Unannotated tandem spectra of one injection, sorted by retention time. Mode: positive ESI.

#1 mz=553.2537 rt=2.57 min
119.086(11); 133.064(5)
235.148(2); 263.128(8)
307.118(3); 397.202(7)
411.182(6); 413.323(3)
419.187(2); 531.277(85)
553.258(100)

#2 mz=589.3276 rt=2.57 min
59.063(24); 263.127(2)
397.202(3); 419.184(3)
531.276(38); 553.259(86)
589.331(100)

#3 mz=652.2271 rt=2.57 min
531.278(23); 553.255(51)
589.330(100); 635.296(6)

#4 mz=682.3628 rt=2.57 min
531.274(19); 553.257(54)
579.232(2); 581.255(3)
589.327(100); 635.290(15)
637.302(4); 652.313(4)
652.401(3); 682.363(49)

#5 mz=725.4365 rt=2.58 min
88.113(100); 89.072(3)
89.116(19); 525.188(3)
531.279(14); 553.258(37)
581.247(7); 589.327(82)
635.293(11); 637.307(20)
682.359(82); 710.394(86)
723.096(3)

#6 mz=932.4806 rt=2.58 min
553.256(4); 581.238(9)
589.326(9); 637.307(72)
654.334(47); 682.369(8)
710.393(9); 725.416(100)
932.482(11)

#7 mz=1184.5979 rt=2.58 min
119.085(2); 397.202(5)
411.182(3); 531.275(100)
532.276(2); 548.303(19)
581.244(4); 637.308(30)
654.335(13); 725.416(18)
932.493(3); 1184.607(47)

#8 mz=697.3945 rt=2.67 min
393.086(2); 525.182(9)
581.244(36); 637.306(100)
638.313(2); 695.361(9)

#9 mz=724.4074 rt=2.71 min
88.112(16); 659.289(38)
724.413(100)

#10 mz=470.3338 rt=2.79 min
87.044(5); 151.096(33)
175.133(7); 233.177(5)
327.220(13); 345.235(8)
347.316(100); 364.305(12)
364.341(38); 369.226(6)
435.390(6); 453.312(26)
453.365(9); 470.333(67)

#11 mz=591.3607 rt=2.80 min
59.062(100); 60.065(16)
119.085(12); 327.224(13)
345.235(5); 347.316(29)
364.341(9); 435.383(6)
453.223(5); 453.305(24)
470.253(18); 470.333(64)
532.280(46); 533.356(7)

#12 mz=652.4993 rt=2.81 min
133.086(2); 177.112(1)
309.278(69); 353.305(2)
470.334(3); 532.280(7)
591.332(66); 591.434(3)
635.293(4); 635.476(16)
652.501(100)

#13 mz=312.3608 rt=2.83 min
60.082(2); 149.022(19)
301.141(88); 312.362(100)

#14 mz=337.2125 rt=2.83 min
59.063(100); 149.024(17)
205.085(3); 301.142(36)
312.362(98); 313.143(7)
313.216(3); 313.277(2)
313.365(41); 337.208(6)

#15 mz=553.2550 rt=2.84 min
184.073(5); 283.263(2)
294.316(4); 298.274(2)
312.328(2); 312.363(2)
358.296(12); 358.368(1)
419.184(3); 448.315(3)
466.329(17); 520.380(2)
538.386(30); 553.257(100)

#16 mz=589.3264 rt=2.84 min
59.063(38); 358.300(6)
419.187(4); 466.330(8)
538.389(13); 553.258(100)
589.328(75)

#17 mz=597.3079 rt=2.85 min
59.062(19); 358.295(3)
419.185(4); 466.330(7)
538.391(13); 553.255(92)
589.330(100); 597.306(71)

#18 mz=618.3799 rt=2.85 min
88.113(23); 455.127(3)
466.331(6); 538.387(10)
553.251(82); 553.491(2)
589.324(94); 597.247(3)
597.306(100); 618.373(43)

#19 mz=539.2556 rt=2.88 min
107.049(3); 131.048(3)
131.084(6); 144.056(2)
159.080(56); 175.015(13)
231.076(10); 253.121(6)
301.139(9); 383.330(30)
413.267(33); 413.318(10)
483.192(14); 539.253(100)

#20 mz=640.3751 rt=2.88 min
102.127(8); 159.079(25)
175.016(9); 231.077(7)
253.123(5); 301.143(3)
383.329(11); 413.268(12)
413.330(3); 483.193(12)
539.253(100); 539.376(3)
539.400(4); 640.376(29)

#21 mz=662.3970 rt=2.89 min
88.111(4); 159.080(9)
175.016(4); 231.079(4)
253.121(3); 383.333(12)
413.266(13); 483.194(17)
539.257(100); 539.389(5)
539.418(3); 640.379(75)
640.494(8); 662.400(32)

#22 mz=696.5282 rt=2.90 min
59.063(6); 309.279(50)
413.264(6); 483.185(3)
539.257(58); 539.377(3)
539.409(3); 581.541(11)
640.380(52); 640.473(3)
662.396(33); 662.475(3)
679.506(11); 696.525(100)

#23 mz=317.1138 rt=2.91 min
249.167(3); 284.203(2)
284.295(100); 284.336(12)
292.986(3); 317.112(18)

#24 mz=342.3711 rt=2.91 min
59.063(13); 135.122(3)
267.181(4); 274.973(2)
284.296(100); 284.342(3)
292.985(3); 301.141(70)
307.294(3); 317.112(31)
317.150(5); 317.197(5)
325.311(21); 342.370(57)

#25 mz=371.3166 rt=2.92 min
59.062(58); 111.048(10)
129.057(10); 279.090(13)
284.295(73); 301.139(78)
307.305(10); 317.114(22)
317.128(13); 325.306(28)
342.375(100); 366.225(15)
366.267(52); 366.285(11)

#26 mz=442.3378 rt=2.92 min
149.023(100); 167.034(13)
279.156(7); 284.297(7)
301.139(6); 312.296(3)
342.372(9); 366.261(5)
371.385(4); 391.284(19)
407.266(3); 425.191(5)
425.312(10); 442.340(11)

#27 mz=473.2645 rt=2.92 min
59.062(57); 149.022(100)
167.032(19); 279.160(12)
301.136(11); 317.119(11)
342.373(15); 366.253(12)
371.372(10); 391.287(35)
425.181(13); 425.307(31)
442.333(21); 473.266(46)

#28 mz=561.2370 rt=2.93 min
159.079(17); 175.017(5)
231.078(6); 263.131(7)
397.196(9); 411.177(6)
483.193(7); 531.274(100)
539.252(87); 548.297(4)
556.290(5); 556.391(7)
556.443(10); 561.236(24)

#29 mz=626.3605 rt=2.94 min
88.113(12); 397.207(2)
531.275(43); 539.255(28)
556.280(3); 556.423(4)
561.242(19); 569.228(100)
569.400(10); 569.509(2)
626.358(29)

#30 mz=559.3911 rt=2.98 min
59.063(100); 175.133(10)
292.159(8); 411.313(9)
412.314(23); 426.337(5)
503.140(13); 524.433(14)
542.243(6); 542.276(19)
542.392(87)

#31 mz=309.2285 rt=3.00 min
135.114(5); 149.022(100)
150.026(31); 151.027(37)
163.147(4); 206.088(6)
207.091(5); 247.250(9)
265.249(8); 279.086(5)
281.171(15); 281.193(7)
283.265(20); 309.225(9)

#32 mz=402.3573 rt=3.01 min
149.024(58); 151.030(8)
205.086(28); 269.246(26)
283.168(12); 309.237(19)
309.268(10); 313.141(13)
313.367(100); 335.126(67)
335.259(17); 335.295(10)
385.324(9); 402.356(94)

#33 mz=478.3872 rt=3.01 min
88.114(49); 149.024(17)
174.147(10); 269.249(27)
313.140(17); 313.277(9)
313.365(73); 335.124(51)
335.304(13); 385.328(11)
402.190(9); 402.293(9)
402.357(100); 478.383(17)

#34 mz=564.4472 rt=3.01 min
309.276(17); 402.353(3)
419.184(4); 547.417(4)
553.255(100); 564.443(14)

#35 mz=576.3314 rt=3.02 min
309.277(32); 402.357(3)
419.184(3); 531.274(3)
547.418(6); 553.255(100)
564.446(20); 576.335(2)

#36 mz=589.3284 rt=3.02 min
59.063(68); 309.280(22)
402.356(2); 419.187(2)
531.279(5); 547.418(3)
547.445(2); 553.256(79)
564.380(2); 564.449(14)
576.332(4); 589.325(100)

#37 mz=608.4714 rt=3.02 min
309.279(15); 419.179(3)
531.280(3); 553.249(69)
564.448(8); 576.327(3)
589.326(100); 589.477(2)

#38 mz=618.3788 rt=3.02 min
88.112(22); 309.277(22)
531.261(2); 547.426(4)
553.256(52); 564.437(8)
564.465(3); 589.323(100)
589.417(2); 589.481(3)
608.398(3); 608.448(12)
608.478(5); 618.371(25)

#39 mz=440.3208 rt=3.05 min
87.044(3); 203.129(4)
247.154(2); 283.263(9)
312.361(100); 405.366(2)
409.281(13); 409.368(3)
426.286(9); 426.311(13)
426.344(2); 426.380(4)
426.417(3)

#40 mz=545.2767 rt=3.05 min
59.063(5); 165.031(7)
183.040(25); 229.001(39)
283.263(6); 312.362(78)
379.110(9); 409.280(12)
423.252(5); 426.306(13)
435.167(100); 440.307(60)
440.410(5); 545.283(47)

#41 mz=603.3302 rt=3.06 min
59.062(7); 183.040(18)
229.001(39); 312.362(31)
379.106(9); 423.256(4)
426.319(5); 435.172(100)
440.308(29); 545.281(39)
545.350(7); 545.389(25)
545.446(5); 603.335(34)

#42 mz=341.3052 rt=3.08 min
59.062(100); 67.054(2)
71.090(15); 133.102(7)
137.129(10); 141.130(3)
152.059(4); 165.065(4)
285.245(15); 305.157(49)
305.175(31); 305.249(54)

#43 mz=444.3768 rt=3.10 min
59.062(7); 275.259(6)
327.226(3); 327.290(5)
328.225(9); 345.294(3)
346.234(3); 367.280(100)
412.286(3); 412.319(4)
412.454(3); 417.274(17)
417.338(4); 444.376(9)

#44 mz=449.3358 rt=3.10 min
59.062(24); 275.259(5)
315.228(4); 327.221(4)
328.224(14); 346.232(6)
367.281(100); 384.251(4)
389.262(9); 412.303(7)
417.271(11); 444.271(22)
444.376(15); 449.335(27)

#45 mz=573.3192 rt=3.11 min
119.086(4); 161.132(15)
327.227(4); 328.224(9)
346.227(4); 367.283(100)
389.266(12); 417.273(5)
426.330(4); 444.266(14)
444.378(8); 449.282(22)
449.339(42); 573.327(27)

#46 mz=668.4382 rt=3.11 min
161.134(21); 327.220(13)
328.227(14); 345.227(9)
367.280(100); 389.264(21)
426.331(9); 444.267(13)
449.282(21); 449.337(46)
573.266(10); 573.325(53)
573.415(33); 668.442(19)

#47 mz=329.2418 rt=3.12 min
57.038(1); 69.074(1)
71.085(1); 98.986(5)
174.988(3); 175.011(1)
176.991(2); 252.993(2)
329.243(100)

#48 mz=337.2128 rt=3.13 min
59.062(100); 279.086(2)
329.011(3); 329.171(10)
329.202(10); 329.244(73)
329.302(8); 337.215(9)

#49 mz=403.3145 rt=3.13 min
59.062(13); 329.247(6)
341.100(8); 351.309(100)
358.369(21)

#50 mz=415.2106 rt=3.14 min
119.086(14); 247.051(2)
329.188(3); 329.244(7)
341.097(7); 351.206(3)
351.310(100); 358.368(21)
403.198(3); 403.320(9)
403.362(14)

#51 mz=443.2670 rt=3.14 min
323.227(14); 327.222(30)
341.099(9); 341.237(71)
345.232(11); 351.309(100)
358.371(22); 359.250(19)
383.249(18); 401.261(7)
403.366(13); 415.212(15)
415.272(13); 443.265(74)

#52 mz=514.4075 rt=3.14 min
125.022(8); 171.029(10)
323.226(9); 327.222(70)
341.238(100); 345.233(23)
351.311(68); 358.367(18)
359.247(35); 383.246(26)
403.349(13); 443.267(70)
443.337(17); 514.412(24)

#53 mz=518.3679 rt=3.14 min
159.065(52); 327.220(60)
341.237(100); 345.234(22)
351.308(81); 358.364(17)
359.248(34); 381.301(38)
383.246(22); 383.279(18)
441.323(21); 443.273(93)
514.409(33); 518.368(37)

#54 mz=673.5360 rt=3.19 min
327.220(22); 329.242(87)
341.235(14); 345.229(9)
359.249(3); 367.281(17)
383.245(5); 389.263(5)
602.356(49); 607.498(10)
667.519(100); 673.534(54)

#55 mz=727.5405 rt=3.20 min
327.219(5); 341.237(2)
383.248(5); 443.267(17)
607.494(6); 667.518(72)
673.536(2); 719.561(100)
727.539(11)

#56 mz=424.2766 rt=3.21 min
149.023(7); 236.161(5)
250.176(8); 266.172(3)
323.226(23); 341.236(100)
359.248(28); 361.280(4)
364.254(5); 369.286(42)
383.247(13); 401.218(3)
401.256(4); 408.314(11)

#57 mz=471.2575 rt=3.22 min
323.226(4); 341.236(39)
356.210(6); 359.247(12)
364.256(2); 369.290(8)
374.223(2); 383.260(5)
408.300(2); 422.277(3)
424.288(2); 439.210(2)
439.317(28); 471.254(100)

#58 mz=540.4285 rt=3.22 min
165.090(5); 191.106(14)
211.095(3); 235.095(5)
253.107(13); 271.117(8)
323.225(3); 341.235(19)
359.249(7); 369.290(4)
439.315(16); 471.254(100)
523.396(26); 540.426(28)

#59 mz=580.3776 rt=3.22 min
165.089(12); 191.106(21)
219.173(8); 235.096(8)
253.106(17); 271.117(19)
301.139(10); 302.145(11)
341.234(16); 439.320(15)
471.253(100); 523.400(35)
540.303(7); 540.427(44)

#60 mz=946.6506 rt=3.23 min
351.308(3); 367.281(4)
580.535(2); 602.356(100)
618.330(30); 695.374(5)
787.457(3); 787.550(2)
946.647(14)

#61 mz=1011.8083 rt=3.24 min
367.282(3); 602.356(100)
618.332(11); 667.519(8)
946.650(13); 1011.799(14)

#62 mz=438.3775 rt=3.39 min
147.065(29); 169.024(33)
239.147(19); 241.177(13)
259.189(35); 366.193(16)
366.261(80); 371.200(52)
371.315(100); 371.410(18)
397.295(18); 421.270(36)
421.354(28); 438.380(20)

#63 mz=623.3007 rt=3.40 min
59.062(21); 366.262(2)
371.317(5); 421.269(3)
438.196(2); 438.314(2)
438.371(2); 449.136(3)
449.336(100); 623.299(65)

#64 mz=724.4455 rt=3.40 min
88.112(8); 371.323(1)
449.337(14); 623.297(22)
623.391(1); 623.424(1)
623.478(1); 637.332(1)
722.134(1); 724.435(100)

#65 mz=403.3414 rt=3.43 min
129.054(6); 147.065(24)
241.181(24); 259.191(26)
284.296(74); 363.234(5)
363.257(23); 363.298(11)
371.320(100); 385.330(75)
388.242(12); 388.301(6)
388.341(6); 403.344(26)

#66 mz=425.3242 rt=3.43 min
59.061(2); 147.067(3)
241.177(6); 259.189(9)
284.295(23); 363.247(10)
371.316(30); 385.332(44)
388.239(2); 388.308(2)
388.348(3); 403.216(2)
403.342(15); 425.324(100)

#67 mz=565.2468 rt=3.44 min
223.050(10); 363.171(19)
371.312(16); 385.330(17)
425.328(100); 429.240(41)
475.299(11); 475.320(7)
478.393(92); 492.327(9)
492.336(6); 492.406(25)
509.183(17); 565.252(35)

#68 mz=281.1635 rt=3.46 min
57.073(4); 121.028(5)
122.033(7); 123.035(4)
149.022(54); 150.026(83)
151.028(100); 205.084(3)
206.087(7); 207.092(11)

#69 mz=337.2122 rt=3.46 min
59.063(100); 149.023(22)
150.027(26); 151.029(37)
207.090(6); 281.163(6)

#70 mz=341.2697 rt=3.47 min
99.009(14); 117.019(14)
149.024(46); 150.027(68)
151.029(100); 206.085(9)
207.091(22); 267.265(9)
279.099(18); 281.169(19)
337.146(7); 337.212(28)
337.230(14); 337.327(8)

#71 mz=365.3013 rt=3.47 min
149.024(50); 150.028(70)
151.030(54); 166.074(34)
207.095(29); 281.190(34)
337.203(24); 337.222(29)
341.097(100); 341.336(32)
355.118(44); 355.243(34)
355.260(24); 355.290(53)

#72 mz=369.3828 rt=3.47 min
149.019(7); 281.166(13)
320.295(8); 324.328(55)
337.217(12); 341.092(13)
341.117(9); 355.248(13)
355.334(8); 365.138(26)
365.229(10); 365.270(8)
365.302(31); 369.386(100)

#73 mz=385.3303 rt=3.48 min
59.063(9); 301.148(6)
324.325(47); 337.215(8)
341.093(12); 355.166(7)
355.274(15); 365.146(6)
365.300(19); 365.347(9)
368.266(10); 369.307(6)
369.384(100); 385.330(8)

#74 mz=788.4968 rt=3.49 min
59.062(4); 413.267(100)
506.197(20); 562.264(11)
600.432(4); 600.456(14)
618.316(27); 652.300(7)
652.375(9); 730.459(6)
747.468(20); 747.533(5)
747.566(11); 788.508(22)

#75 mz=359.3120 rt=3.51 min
175.129(18); 221.127(8)
267.269(13); 309.219(20)
316.961(8); 319.297(14)
337.225(100); 341.296(11)
342.098(64); 342.310(19)
354.250(58); 354.283(27)
354.318(18); 354.343(42)

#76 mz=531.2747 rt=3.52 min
119.085(83); 133.064(25)
235.147(4); 243.098(5)
263.127(6); 341.305(21)
342.100(4); 359.205(19)
359.311(12); 359.371(19)
376.325(14); 397.199(10)
411.187(6); 531.277(100)

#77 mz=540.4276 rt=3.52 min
165.090(9); 191.106(24)
211.096(5); 235.095(7)
253.107(22); 271.117(18)
341.301(7); 359.370(7)
376.327(6); 397.197(7)
523.402(38); 531.273(100)
531.395(7); 540.424(54)

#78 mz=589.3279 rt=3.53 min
59.063(36); 165.090(6)
191.105(16); 207.103(3)
211.095(5); 235.095(5)
253.108(9); 271.118(17)
411.188(4); 505.389(3)
523.402(27); 531.276(41)
540.430(35); 589.326(100)

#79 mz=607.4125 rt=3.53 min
191.106(3); 235.099(2)
253.108(3); 271.120(5)
376.312(2); 385.287(2)
505.413(2); 523.398(11)
531.275(19); 540.306(3)
540.369(3); 540.423(20)
589.328(100); 589.462(8)

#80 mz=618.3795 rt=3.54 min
88.113(8); 523.380(5)
523.400(13); 531.273(20)
540.399(6); 540.432(16)
589.326(100); 589.492(6)
607.298(5); 607.327(5)
607.391(15); 607.427(14)
607.463(5); 618.371(17)

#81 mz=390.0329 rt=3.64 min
133.062(3); 149.025(5)
278.183(5); 302.146(9)
320.296(10); 327.293(3)
343.167(8); 343.293(5)
365.140(26); 365.185(3)
365.208(4); 365.228(3)
365.262(21); 365.329(100)

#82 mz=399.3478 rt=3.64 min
175.015(39); 298.308(6)
299.164(10); 320.292(9)
348.981(6); 365.138(11)
365.276(11); 365.328(100)
373.332(6); 381.328(7)
390.255(13); 390.287(9)
390.345(6); 399.352(7)

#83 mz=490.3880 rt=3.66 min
100.112(3); 423.296(3)
423.343(13); 447.285(22)
464.313(5); 464.360(6)
478.309(3); 478.389(100)

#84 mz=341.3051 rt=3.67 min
59.056(2); 59.066(3)
152.061(3); 200.200(2)
256.264(29); 295.186(11)
295.218(4); 312.186(3)
312.322(100); 312.356(50)

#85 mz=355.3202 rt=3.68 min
149.021(4); 152.058(4)
247.051(4); 256.264(25)
312.285(4); 312.325(100)
312.361(23); 312.383(4)
341.086(12); 341.100(9)
341.224(8); 341.304(38)
341.339(4); 355.315(6)

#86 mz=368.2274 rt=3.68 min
59.051(8); 88.112(17)
101.060(16); 256.264(15)
312.325(100); 312.363(35)
338.225(9); 341.095(30)
341.301(14); 341.323(13)
351.239(28); 355.191(11)
355.278(15); 355.341(17)

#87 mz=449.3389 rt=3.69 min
59.063(60); 149.023(3)
301.140(7); 391.286(4)
413.266(100); 449.338(28)

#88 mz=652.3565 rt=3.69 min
301.139(5); 391.286(5)
413.266(100); 449.334(44)
523.204(6); 579.263(10)
635.322(53); 652.349(4)

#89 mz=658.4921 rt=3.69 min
177.090(10); 219.168(3)
219.180(2); 301.141(4)
391.285(3); 413.263(100)
449.340(43); 467.133(5)
523.196(15); 579.262(26)
635.322(99); 652.356(13)
652.418(2); 658.493(26)

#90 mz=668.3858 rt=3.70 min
177.091(13); 353.188(4)
391.291(4); 413.265(82)
449.334(32); 523.203(15)
579.261(22); 595.293(8)
635.323(86); 651.350(100)
652.351(12); 658.311(39)
658.492(35); 668.384(21)

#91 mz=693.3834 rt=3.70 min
59.062(11); 353.186(10)
413.263(43); 415.272(6)
449.338(21); 579.256(12)
595.296(13); 635.324(50)
651.357(100); 652.358(8)
658.304(24); 658.489(24)
668.384(17); 693.377(77)

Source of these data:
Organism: Mus musculus
Sample: material: retinal tissue; time: 1 year old; sex: male; genotype: ABCA1/ABCG1 double knockout, RPE specific (Tyrosinase Cre); method: QTOF positive mode
Title: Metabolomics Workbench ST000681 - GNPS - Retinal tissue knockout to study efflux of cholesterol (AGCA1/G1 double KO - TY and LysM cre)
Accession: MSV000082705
